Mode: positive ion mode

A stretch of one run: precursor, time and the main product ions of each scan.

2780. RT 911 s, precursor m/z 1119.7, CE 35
788.9 371
1018.5 602
1090.2 999
1092.5 301

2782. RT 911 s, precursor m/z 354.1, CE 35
130.2 31
177.1 77
208.0 99
225.0 999
279.0 115

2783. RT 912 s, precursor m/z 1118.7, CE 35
504.4 156
666.5 999
1054.6 713
1088.7 638
1090.8 357
1095.5 740

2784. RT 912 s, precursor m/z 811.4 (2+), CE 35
666.2 153
679.8 156
680.4 481
722.8 117
736.7 999
737.5 249
788.3 163
789.1 55
793.7 108
1066.5 71
1164.6 131
1165.5 125
1221.7 65
1222.6 70

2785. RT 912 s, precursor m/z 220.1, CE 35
90.1 391
116.2 40
174.2 49
184.1 243
202.1 999

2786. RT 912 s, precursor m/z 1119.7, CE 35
744.4 68
1072.9 999

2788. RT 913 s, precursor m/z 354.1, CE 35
130.1 34
177.1 77
207.9 134
225.0 999
279.1 108

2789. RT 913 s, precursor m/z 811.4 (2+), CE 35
666.2 133
680.1 500
681.0 138
722.7 156
728.0 65
736.7 999
737.4 223
788.2 155
789.1 53
793.2 62
1066.5 55
1164.6 135
1165.6 157
1222.6 60

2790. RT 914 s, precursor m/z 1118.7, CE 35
568.1 204
609.6 304
767.0 390
969.6 999
1032.2 125

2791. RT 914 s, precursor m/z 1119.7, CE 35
1061.9 999
1075.1 895

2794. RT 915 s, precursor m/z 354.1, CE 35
177.1 82
208.0 110
225.1 999
279.0 108

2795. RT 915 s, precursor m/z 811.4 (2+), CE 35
666.2 121
680.2 551
681.0 145
722.7 144
727.8 79
736.3 325
737.0 999
788.0 88
788.7 180
793.6 111
1066.5 82
1164.5 111
1165.6 156
1222.6 72

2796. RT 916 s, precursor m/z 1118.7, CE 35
450.0 947
486.2 999
894.7 526
971.1 554

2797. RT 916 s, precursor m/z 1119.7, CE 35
628.4 406
863.7 999
941.8 578
948.0 421
1027.3 499

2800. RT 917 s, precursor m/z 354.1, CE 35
130.2 38
177.1 74
208.0 128
225.0 999
279.0 108

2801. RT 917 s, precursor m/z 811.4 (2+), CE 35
666.5 105
680.2 323
681.0 91
722.7 82
736.9 999
788.2 133
789.1 76
793.7 66
1065.5 52
1066.5 50
1164.5 64
1165.6 118
1166.6 40
1222.6 55

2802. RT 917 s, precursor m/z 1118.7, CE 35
1101.7 999

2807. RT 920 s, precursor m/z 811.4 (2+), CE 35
666.2 89
680.2 398
681.0 110
722.7 94
728.2 46
736.8 999
788.2 154
788.9 47
793.7 72
1065.5 49
1066.5 45
1164.5 104
1165.6 134
1222.6 45

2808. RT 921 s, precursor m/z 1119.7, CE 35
1059.6 999

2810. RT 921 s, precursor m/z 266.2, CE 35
119.1 51
166.1 134
174.2 99
182.1 51
192.1 76
202.1 430
225.0 104
238.1 999
239.0 58
248.1 132
249.2 193
250.2 119
251.0 529
251.7 50

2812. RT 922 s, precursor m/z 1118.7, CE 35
663.3 999
664.1 229
937.2 229
1100.8 652

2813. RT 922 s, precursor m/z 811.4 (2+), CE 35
666.1 119
680.1 436
681.0 59
722.7 97
736.7 999
737.6 173
788.2 187
793.2 62
794.0 67
1065.5 53
1066.5 50
1164.5 133
1165.6 128
1221.7 55

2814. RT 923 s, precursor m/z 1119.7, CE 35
873.5 378
1055.5 999

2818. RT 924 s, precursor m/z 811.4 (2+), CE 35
666.2 117
680.2 566
680.9 123
722.8 139
736.4 338
737.0 999
788.3 190
788.9 116
794.0 71
1066.5 93
1164.6 117
1165.6 168
1166.7 64
1222.6 94

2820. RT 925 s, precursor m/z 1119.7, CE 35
839.4 999
987.4 224
1092.1 491

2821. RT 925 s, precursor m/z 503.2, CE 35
230.2 30
324.1 999
390.2 61

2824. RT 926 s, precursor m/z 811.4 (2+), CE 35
666.2 154
680.1 552
681.0 110
722.7 140
736.7 999
737.5 285
788.2 162
789.1 56
793.6 96
801.8 53
1065.5 54
1164.5 119
1165.6 131
1221.7 64

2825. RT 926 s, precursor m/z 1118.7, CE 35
647.3 604
649.6 548
721.9 999
1037.4 408

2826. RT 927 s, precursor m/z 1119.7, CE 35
409.1 855
929.2 348
1091.5 300
1101.3 999

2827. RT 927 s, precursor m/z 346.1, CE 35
122.1 331
225.2 999
302.0 44

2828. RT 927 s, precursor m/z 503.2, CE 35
230.2 34
324.1 999
390.0 62

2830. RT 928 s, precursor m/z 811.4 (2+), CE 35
666.5 89
680.1 486
681.0 142
722.7 160
736.6 999
737.5 252
788.2 220
793.2 61
801.7 56
1065.5 62
1066.5 64
1164.5 144
1165.5 114
1222.6 55

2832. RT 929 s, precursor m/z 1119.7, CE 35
571.1 873
658.6 349
666.3 300
795.2 178
944.5 999
957.3 757
1099.8 572

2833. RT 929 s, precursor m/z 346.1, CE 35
122.0 333
225.2 999
278.1 61
284.0 40
288.2 40
300.1 45
301.4 34
302.0 38
303.9 31
328.2 114
337.4 51

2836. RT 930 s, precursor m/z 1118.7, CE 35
603.8 803
666.7 999
986.3 297

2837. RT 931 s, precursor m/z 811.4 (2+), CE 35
666.5 113
680.1 439
680.8 126
722.7 101
736.3 321
737.0 999
788.2 185
789.0 88
793.4 68
1065.5 57
1066.5 88
1164.6 95
1165.6 151
1222.5 90

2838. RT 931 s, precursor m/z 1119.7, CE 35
571.1 530
666.7 389
736.3 337
1053.4 999

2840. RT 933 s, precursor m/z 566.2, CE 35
225.3 265
226.3 262
281.4 672
389.1 466
404.8 377
432.1 437
437.1 396
500.3 431
524.4 308
532.8 346
534.3 489
547.9 999
548.9 712
554.7 605

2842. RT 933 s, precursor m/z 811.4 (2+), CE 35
666.5 138
680.1 688
680.9 173
722.7 189
736.4 796
737.1 999
788.2 269
793.6 161
801.8 74
1065.5 79
1066.6 83
1164.6 196
1165.6 156
1222.6 76

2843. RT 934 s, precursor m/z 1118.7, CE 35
339.2 232
854.2 158
1077.4 999

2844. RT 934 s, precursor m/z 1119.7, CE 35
662.5 242
664.4 455
971.3 999

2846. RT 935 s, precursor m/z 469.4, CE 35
279.2 416
307.1 292
340.3 999
354.6 554
356.4 377
373.9 344
376.9 337
394.1 583
395.4 320
409.2 295
423.0 616
445.9 376
451.2 956
462.6 288

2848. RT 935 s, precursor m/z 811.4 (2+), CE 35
666.1 193
679.8 354
680.5 489
722.7 177
736.3 845
737.0 999
788.2 275
789.0 96
793.6 141
801.7 79
1065.5 92
1164.5 234
1165.6 184
1221.6 92

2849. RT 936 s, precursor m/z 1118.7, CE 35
642.6 999
704.7 599

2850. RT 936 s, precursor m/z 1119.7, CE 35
607.6 395
666.3 397
818.9 140
841.9 811
897.4 999

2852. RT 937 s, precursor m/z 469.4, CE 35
161.9 219
340.1 574
364.9 252
373.6 407
375.9 205
394.1 482
406.0 289
411.8 341
416.1 219
427.9 309
451.0 999
451.9 287
453.2 809
455.4 317

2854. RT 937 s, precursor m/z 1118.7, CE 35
527.4 238
626.4 999
650.0 148
863.2 113
1093.2 159

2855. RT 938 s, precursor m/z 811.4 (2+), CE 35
666.4 92
679.7 131
680.5 459
723.1 125
728.1 74
736.7 999
737.5 203
788.3 149
793.2 55
794.0 68
1066.5 52
1164.4 85
1165.5 145
1222.5 63

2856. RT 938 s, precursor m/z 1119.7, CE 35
609.5 999
964.2 465

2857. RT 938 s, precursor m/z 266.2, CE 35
163.6 40
166.0 94
167.0 88
174.1 130
202.1 376
222.0 89
223.0 64
225.0 125
238.0 999
243.4 40
248.1 60
249.1 121
250.0 236
251.0 460

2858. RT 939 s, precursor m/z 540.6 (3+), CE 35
333.8 100
379.3 999
420.6 78
438.8 150
466.0 89
476.1 128
476.9 120
480.8 126
522.7 134
719.0 239
736.2 390
750.1 87
818.0 169
896.9 87

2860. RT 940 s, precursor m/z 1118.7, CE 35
626.6 841
722.7 888
875.5 999
961.6 755

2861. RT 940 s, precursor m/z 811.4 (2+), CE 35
666.2 121
680.2 443
680.9 101
722.7 134
728.3 64
736.7 999
737.6 182
788.4 200
793.3 63
794.1 59
802.0 52
1065.5 71
1164.5 81
1165.6 154

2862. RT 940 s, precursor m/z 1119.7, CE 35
511.2 889
571.1 290
810.4 670
812.2 625
855.5 192
890.1 471
1020.4 236
1021.3 999

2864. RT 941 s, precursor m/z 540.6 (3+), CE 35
207.3 66
348.0 63
364.2 74
379.1 999
421.2 76
441.6 74
466.0 75
476.0 64
498.1 108
499.3 62
522.2 80
523.3 86
626.2 64
736.4 269

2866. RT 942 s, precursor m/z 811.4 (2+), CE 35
666.1 204
680.1 722
680.9 113
722.7 189
736.5 823
737.1 999
788.2 265
788.9 83
793.8 107
1065.5 94
1164.6 229
1165.6 227
1166.5 77
1222.5 83

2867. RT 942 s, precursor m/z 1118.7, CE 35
648.2 237
679.5 127
854.5 999
949.8 604
1100.6 913

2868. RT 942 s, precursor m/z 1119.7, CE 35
627.6 195
854.5 718
855.3 639
897.0 999
945.9 769

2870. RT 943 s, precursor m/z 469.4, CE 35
162.1 145
178.9 358
303.8 180
340.2 999
349.4 139
354.9 142
394.2 223
397.6 139
401.6 151
420.3 167
450.8 872
455.1 175
459.9 149
461.0 147

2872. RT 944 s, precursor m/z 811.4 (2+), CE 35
666.4 178
680.2 421
681.0 156
722.8 121
736.8 999
737.5 274
788.5 175
793.2 68
794.0 96
1065.5 65
1066.5 58
1164.7 131
1165.6 121
1222.5 86
